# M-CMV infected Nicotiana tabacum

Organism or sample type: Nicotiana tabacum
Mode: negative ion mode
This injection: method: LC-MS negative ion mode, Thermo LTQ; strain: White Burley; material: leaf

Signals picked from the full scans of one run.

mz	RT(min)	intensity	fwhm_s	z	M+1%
96.1	4.89	1.5e3	23	-	-
589.0	4.89	1.5e3	1	-	-
376.3	4.89	1.2e3	3	-	-
359.3	4.89	6.4e2	6	-	-
224.2	4.89	5.7e2	8	-	-
402.1	4.89	5.0e2	5	-	-
321.3	4.89	4.7e2	3	-	-
325.2	4.90	2.8e3	2	1	31
482.5	4.90	9.4e2	4	-	-
719.5	4.90	5.9e2	7	-	-
502.5	4.90	5.1e2	9	-	-
559.4	4.90	4.8e2	10	-	-
499.2	4.90	3.0e3	2	1	20
315.2	4.90	2.5e3	2	-	-
381.1	4.90	2.5e3	2	-	-
382.2	4.90	1.5e3	4	-	-
697.1	4.90	1.0e3	3	-	-
543.4	4.90	7.2e2	22	-	-
684.6	4.90	6.4e2	11	-	-
555.0	4.90	6.0e2	3	-	-
583.3	4.90	5.1e2	8	-	-
683.3	4.90	5.0e2	7	-	-
649.6	4.90	5.0e2	11	-	-
667.5	4.91	2.6e3	5	1	55
573.4	4.91	6.0e2	4	-	-
685.6	4.91	5.2e2	5	-	-
453.3	4.91	5.2e2	8	-	-
643.0	4.91	4.8e2	3	-	-
178.3	4.92	2.1e3	8	-	-
356.8	4.92	1.7e3	8	-	-
397.3	4.92	1.6e3	3	-	-
607.2	4.92	1.3e3	3	-	-
629.3	4.92	7.2e2	2	-	-
731.5	4.92	6.1e2	7	-	-
399.1	4.92	6.1e2	5	-	-
480.2	4.92	5.1e2	6	-	-
604.4	4.92	4.9e2	3	-	-
307.2	4.93	3.1e3	2	-	-
361.2	4.93	1.6e3	1	-	-
440.4	4.93	1.4e3	1	-	-
393.0	4.93	1.1e3	3	-	-
349.0	4.93	9.1e2	12	-	-
647.4	4.93	7.9e2	6	-	-
802.3	4.93	7.8e2	4	-	-
365.3	4.93	6.4e2	5	-	-
262.3	4.93	6.3e2	6	-	-
673.6	4.93	6.1e2	4	-	-
743.6	4.93	5.8e2	5	-	-
760.8	4.93	5.6e2	8	-	-
358.9	4.93	5.4e2	2	-	-
805.2	4.93	5.2e2	9	-	-
737.4	4.93	4.8e2	5	-	-
277.2	4.94	4.4e3	2	-	-
503.4	4.94	1.6e3	3	1	52
120.1	4.94	1.1e3	59	-	-
420.4	4.94	9.5e2	5	-	-
212.2	4.94	8.6e2	43	-	-
457.4	4.94	8.2e2	7	-	-
663.1	4.94	8.0e2	3	-	-
417.1	4.94	7.4e2	8	-	-
472.5	4.94	6.6e2	5	-	-
935.7	4.94	6.5e2	3	-	-
498.5	4.94	5.8e2	12	-	-
390.9	4.94	5.6e2	2	-	-
705.4	4.94	5.5e2	5	-	-
406.5	4.94	5.5e2	2	-	-
452.4	4.94	5.3e2	3	-	-
759.4	4.94	5.0e2	7	-	-
527.4	4.94	4.8e2	3	-	-
726.2	4.94	4.8e2	13	-	-
665.5	4.94	4.8e2	3	-	-
263.2	4.95	1.8e3	2	-	-
347.2	4.95	1.5e3	3	-	-
335.0	4.95	1.5e3	9	-	-
441.0	4.95	1.2e3	4	-	-
385.2	4.95	1.1e3	5	-	-
280.4	4.95	8.4e2	16	-	-
639.5	4.95	7.7e2	4	-	-
608.4	4.95	7.5e2	9	-	-
577.3	4.95	7.1e2	4	-	-
741.5	4.95	5.6e2	11	-	-
675.2	4.95	5.5e2	4	-	-
641.5	4.95	5.4e2	10	-	-
537.3	4.95	4.8e2	5	-	-
287.3	4.95	2.0e3	2	-	-
238.3	4.95	9.9e2	8	-	-
775.6	4.95	7.0e2	8	1	77
814.4	4.95	6.3e2	5	-	-
688.4	4.95	5.2e2	12	-	-
265.1	4.96	4.3e3	2	1	20
437.3	4.96	1.9e3	3	1	29
711.4	4.96	9.4e2	4	-	-
591.3	4.96	8.5e2	3	-	-
82.1	4.96	7.6e2	15	-	-
448.8	4.96	6.7e2	6	-	-
387.3	4.96	6.4e2	4	-	-
254.5	4.97	2.4e3	49	-	-
569.4	4.97	2.4e3	1	-	-
985.3	4.97	1.9e3	2	-	-
433.2	4.97	8.4e2	7	-	-
316.3	4.97	6.5e2	13	-	-
938.7	4.97	5.2e2	4	-	-
236.2	4.98	1.9e3	2	-	-
507.3	4.98	1.2e3	3	-	-
727.7	4.98	9.5e2	2	-	-
465.4	4.98	6.6e2	10	-	-
351.1	4.98	6.5e2	8	-	-
551.2	4.98	6.2e2	3	-	-
623.3	4.98	6.0e2	3	-	-
525.3	4.98	5.6e2	19	-	-
704.8	4.98	5.6e2	3	-	-
368.3	4.98	5.6e2	10	-	-
400.6	4.98	1.8e3	10	-	-
792.8	4.98	7.6e2	6	-	-
703.3	4.98	7.1e2	3	-	-
601.3	4.98	6.7e2	4	-	-
620.3	4.98	6.7e2	5	-	-
928.3	4.98	5.0e2	4	-	-
699.3	4.99	3.6e3	2	-	-
557.3	4.99	1.6e3	3	1	45
579.3	4.99	7.8e2	8	-	-
701.2	4.99	6.8e2	9	-	-
358.2	4.99	6.0e2	5	-	-
657.3	4.99	5.7e2	15	-	-
749.4	4.99	5.3e2	3	-	-
781.4	4.99	5.2e2	4	-	-
596.6	4.99	4.9e2	4	-	-
698.5	5.00	1.5e3	2	-	-
521.4	5.00	1.5e3	3	-	-
593.4	5.00	1.1e3	6	1	44
606.5	5.00	6.5e2	6	-	-
625.4	5.00	6.2e2	13	-	-
220.1	5.00	5.4e2	2	-	-
592.5	5.00	5.2e2	7	-	-
497.4	5.00	4.8e2	5	-	-
519.4	5.01	1.9e3	3	-	-
372.2	5.01	1.0e3	6	-	-
522.6	5.01	8.8e2	5	-	-
644.7	5.01	8.2e2	3	-	-
872.6	5.01	5.2e2	5	-	-
539.3	5.01	4.9e2	5	-	-
251.0	5.02	2.1e3	9	-	-
393.2	5.02	1.2e3	4	-	-
278.6	5.02	1.0e3	3	-	-
715.5	5.02	8.7e2	5	-	-
484.5	5.02	8.5e2	7	-	-
515.4	5.02	7.5e2	8	-	-
489.4	5.02	6.5e2	8	-	-
869.4	5.02	5.9e2	8	-	-
726.6	5.02	5.7e2	5	-	-
500.5	5.02	5.3e2	5	-	-
778.9	5.02	5.1e2	4	-	-
588.6	5.02	5.1e2	6	-	-
831.6	5.03	5.7e2	3	-	-
581.4	5.03	5.1e2	4	-	-
527.4	5.03	2.4e3	3	1	37
506.4	5.03	2.4e3	7	1	43
697.2	5.03	1.6e3	9	1	55
665.2	5.03	1.3e3	3	-	-
379.3	5.03	9.5e2	8	-	-
504.7	5.03	8.7e2	5	-	-
417.0	5.03	7.7e2	5	-	-
584.7	5.03	6.9e2	3	-	-
308.4	5.03	6.4e2	3	-	-
996.7	5.03	6.3e2	4	-	-
652.5	5.03	5.9e2	11	-	-
378.3	5.03	5.7e2	4	-	-
632.4	5.03	5.1e2	5	-	-
385.0	5.04	4.0e3	2	-	-
427.2	5.04	2.7e3	2	-	-
365.4	5.04	2.6e3	1	-	-
474.7	5.04	2.5e3	3	-	-
221.2	5.04	2.4e3	3	-	-
235.2	5.04	2.0e3	3	-	-
554.2	5.04	1.3e3	1	1	40
443.1	5.04	1.1e3	2	-	-
861.1	5.04	1.1e3	3	-	-
603.4	5.04	1.0e3	4	1	61
575.1	5.04	1.0e3	3	1	54
605.1	5.04	9.4e2	3	-	-
526.7	5.04	9.3e2	3	-	-
529.3	5.04	9.2e2	5	-	-
942.8	5.04	9.2e2	4	-	-
607.3	5.04	8.1e2	2	-	-
240.2	5.04	7.4e2	7	-	-
412.3	5.04	7.2e2	7	-	-
803.5	5.04	6.4e2	2	-	-
673.7	5.04	6.2e2	4	-	-
648.7	5.04	5.9e2	9	-	-
774.3	5.04	5.5e2	4	-	-
593.1	5.05	2.7e3	5	-	-
429.1	5.05	2.0e3	5	-	-
707.4	5.05	1.9e3	5	1	59
859.0	5.05	1.7e3	3	-	-
372.9	5.05	1.5e3	12	-	-
421.1	5.05	1.3e3	3	1	33
605.5	5.05	1.0e3	3	-	-
432.2	5.05	8.9e2	5	-	-
289.3	5.05	8.7e2	5	-	-
513.1	5.05	8.4e2	6	-	-
374.2	5.05	6.9e2	13	-	-
497.1	5.05	6.3e2	4	-	-
744.6	5.05	6.0e2	4	-	-
796.7	5.05	5.8e2	6	-	-
784.5	5.05	5.5e2	5	-	-
655.1	5.05	5.2e2	6	-	-
807.5	5.05	5.1e2	4	-	-
299.1	5.06	3.1e3	3	1	26
223.2	5.06	2.1e3	5	-	-
287.2	5.06	1.4e3	9	-	-
446.4	5.06	8.1e2	4	-	-
797.5	5.06	7.6e2	6	-	-
410.4	5.06	6.9e2	17	-	-
342.3	5.06	6.1e2	5	-	-
380.5	5.07	3.3e3	4	-	-
424.5	5.07	2.9e3	2	1	31
280.4	5.07	2.5e3	3	-	-
523.3	5.07	1.6e3	2	1	43
627.7	5.07	9.4e2	3	-	-
954.7	5.07	7.5e2	5	-	-
541.4	5.07	6.2e2	10	-	-
479.3	5.07	5.8e2	3	-	-
108.1	5.07	5.5e2	6	-	-
918.6	5.07	5.3e2	5	-	-
454.5	5.07	5.1e2	4	-	-
585.4	5.07	4.9e2	14	-	-
444.5	5.07	4.8e2	5	-	-
228.9	5.07	3.6e3	48	-	-
144.2	5.07	2.0e3	5	-	-
334.6	5.07	1.5e3	4	-	-
247.2	5.07	1.4e3	3	-	-
551.3	5.07	9.8e2	2	-	-
592.4	5.07	8.7e2	3	-	-
220.3	5.07	8.2e2	14	-	-
891.3	5.07	7.4e2	7	-	-
419.1	5.07	6.1e2	14	-	-
557.3	5.07	4.7e2	5	-	-
595.4	5.07	4.7e2	3	-	-
531.1	5.08	2.3e3	4	-	-
257.2	5.08	2.2e3	4	-	-
482.4	5.08	1.6e3	4	-	-
566.9	5.08	1.2e3	2	-	-
860.5	5.08	1.0e3	2	-	-
628.5	5.08	9.5e2	5	-	-
392.6	5.08	6.9e2	2	-	-
672.7	5.08	6.3e2	10	-	-
407.2	5.08	6.0e2	12	-	-
630.5	5.08	5.9e2	4	-	-
574.5	5.08	4.7e2	4	-	-
483.2	5.09	3.9e3	2	1	31
689.3	5.09	3.2e3	2	-	-
267.3	5.09	2.3e3	5	-	-
774.5	5.09	2.3e3	2	-	-
438.4	5.09	2.0e3	3	-	-
832.3	5.09	1.3e3	2	-	-
651.5	5.09	1.3e3	9	-	-
268.3	5.09	7.9e2	7	-	-
387.3	5.09	7.5e2	4	-	-
610.5	5.09	6.5e2	3	-	-
533.4	5.09	5.7e2	3	-	-
701.1	5.09	5.4e2	5	-	-
686.6	5.09	5.2e2	9	-	-
335.3	5.10	2.1e3	3	-	-
482.9	5.10	1.3e3	5	-	-
408.3	5.10	1.1e3	2	-	-
245.2	5.10	9.4e2	15	-	-
340.4	5.10	8.5e2	13	-	-
203.1	5.10	6.6e2	22	-	-
581.3	5.10	5.9e2	4	-	-
738.4	5.10	5.8e2	6	-	-
365.4	5.11	3.1e3	3	1	32
579.2	5.11	2.9e3	4	-	-
437.4	5.11	2.3e3	4	-	-
791.5	5.11	2.0e3	3	1	51
349.2	5.11	1.7e3	5	-	-
751.4	5.11	7.3e2	6	-	-
953.4	5.11	6.9e2	6	-	-
805.5	5.11	6.4e2	9	-	-
543.3	5.11	6.4e2	4	-	-
928.5	5.11	5.8e2	5	-	-
621.8	5.11	5.7e2	4	-	-
611.3	5.11	5.6e2	7	-	-
472.4	5.11	5.1e2	4	-	-
778.7	5.11	5.0e2	4	-	-
321.2	5.12	3.3e3	2	-	-
579.3	5.12	1.6e3	7	-	-
545.3	5.12	1.6e3	3	1	41
364.7	5.12	1.5e3	6	-	-
885.4	5.12	1.0e3	4	-	-
396.3	5.12	9.6e2	8	-	-
477.4	5.12	6.4e2	4	-	-
895.7	5.12	6.0e2	4	-	-
322.3	5.12	3.0e3	2	-	-
501.2	5.12	2.2e3	5	1	47
237.2	5.12	1.6e3	2	-	-
633.4	5.12	1.0e3	5	-	-
583.5	5.12	1.0e3	9	-	-
230.1	5.12	9.2e2	13	-	-
716.6	5.12	7.6e2	7	-	-
624.8	5.12	7.4e2	8	-	-
274.2	5.12	6.8e2	6	-	-
899.4	5.12	6.0e2	3	-	-
590.2	5.12	4.8e2	2	-	-
206.3	5.13	2.3e3	2	-	-
377.3	5.13	1.5e3	6	-	-
374.4	5.13	7.4e2	6	-	-
647.6	5.13	7.2e2	6	-	-
275.2	5.13	5.7e2	3	-	-
470.4	5.13	5.7e2	12	-	-
649.0	5.13	5.3e2	4	-	-
464.4	5.13	5.2e2	7	-	-
314.5	5.14	2.6e3	5	-	-
338.4	5.14	1.6e3	2	-	-
844.7	5.14	1.4e3	8	-	-
488.5	5.14	1.0e3	8	-	-
457.5	5.14	7.5e2	6	-	-
711.5	5.14	6.9e2	5	-	-
238.3	5.14	5.7e2	4	-	-
288.2	5.15	3.1e3	2	-	-
619.1	5.15	2.5e3	4	-	-
342.4	5.15	1.9e3	2	-	-
272.4	5.15	9.5e2	12	-	-
669.4	5.15	9.0e2	7	-	-
957.7	5.15	7.1e2	3	-	-
478.5	5.15	6.9e2	9	-	-
659.1	5.15	5.3e2	3	-	-
443.3	5.16	1.8e3	5	-	-
368.4	5.16	1.2e3	2	-	-
643.4	5.16	1.2e3	4	-	-
444.2	5.16	9.8e2	2	-	-
303.4	5.16	9.3e2	9	-	-
429.5	5.16	6.7e2	4	-	-
762.3	5.16	5.3e2	4	-	-
479.3	5.16	5.2e2	3	-	-
883.3	5.16	4.8e2	2	-	-
249.2	5.16	4.1e3	2	-	-
537.3	5.16	1.8e3	3	-	-
160.2	5.16	1.7e3	18	-	-
527.3	5.16	1.3e3	6	-	-
273.2	5.16	1.3e3	10	-	-
858.4	5.16	1.2e3	2	-	-
690.8	5.16	1.1e3	6	-	-
414.4	5.16	9.9e2	6	-	-
634.5	5.16	9.5e2	3	-	-
519.5	5.16	8.9e2	7	-	-
695.2	5.16	6.0e2	3	-	-
630.6	5.16	5.8e2	5	-	-
578.6	5.17	8.2e2	7	-	-
726.5	5.17	6.9e2	3	-	-
653.1	5.17	5.8e2	4	-	-
381.3	5.18	3.4e3	3	1	33
816.7	5.18	9.5e2	13	-	-
618.5	5.18	7.7e2	2	-	-
556.6	5.18	6.5e2	3	-	-
398.6	5.19	1.0e3	4	-	-
378.4	5.19	7.6e2	9	-	-
898.5	5.19	6.8e2	4	-	-
264.4	5.20	4.6e3	2	-	-
351.3	5.20	2.9e3	2	-	-
697.7	5.20	2.0e3	8	-	-
360.4	5.20	9.4e2	15	-	-
261.3	5.20	7.9e2	18	-	-
259.2	5.20	6.3e2	19	-	-
343.3	5.20	4.4e3	3	-	-
921.5	5.20	2.5e3	2	1	50
861.9	5.20	2.4e3	8	-	-
671.1	5.20	2.0e3	3	-	-
474.4	5.20	1.6e3	4	-	-
400.4	5.20	1.5e3	8	-	-
629.4	5.20	1.4e3	17	-	-
393.5	5.20	1.2e3	5	-	-
503.3	5.20	1.1e3	6	-	-
363.3	5.20	1.1e3	8	-	-
489.4	5.20	1.0e3	4	-	-
751.6	5.20	9.5e2	5	-	-
625.3	5.20	9.2e2	7	-	-
659.9	5.20	8.8e2	4	-	-
834.6	5.20	8.6e2	5	-	-
521.4	5.20	8.1e2	5	-	-
543.5	5.20	8.0e2	3	-	-
384.5	5.20	7.5e2	8	-	-
932.4	5.20	7.1e2	9	-	-
490.4	5.20	7.0e2	9	-	-
615.4	5.20	6.7e2	6	-	-
511.5	5.20	6.4e2	3	-	-
892.5	5.20	6.3e2	2	-	-
631.4	5.20	6.1e2	7	-	-
691.4	5.21	4.4e3	2	-	-
395.4	5.21	4.3e3	2	-	-
193.3	5.21	4.1e3	2	-	-
505.5	5.21	3.0e3	4	-	-
745.6	5.21	2.4e3	3	-	-
398.4	5.21	1.9e3	5	-	-
396.6	5.21	1.9e3	2	-	-
777.7	5.21	1.7e3	3	-	-
182.2	5.21	1.6e3	53	-	-
460.4	5.21	1.6e3	2	-	-
487.5	5.21	1.5e3	7	-	-
393.0	5.21	1.4e3	10	-	-
672.6	5.21	1.2e3	2	-	-
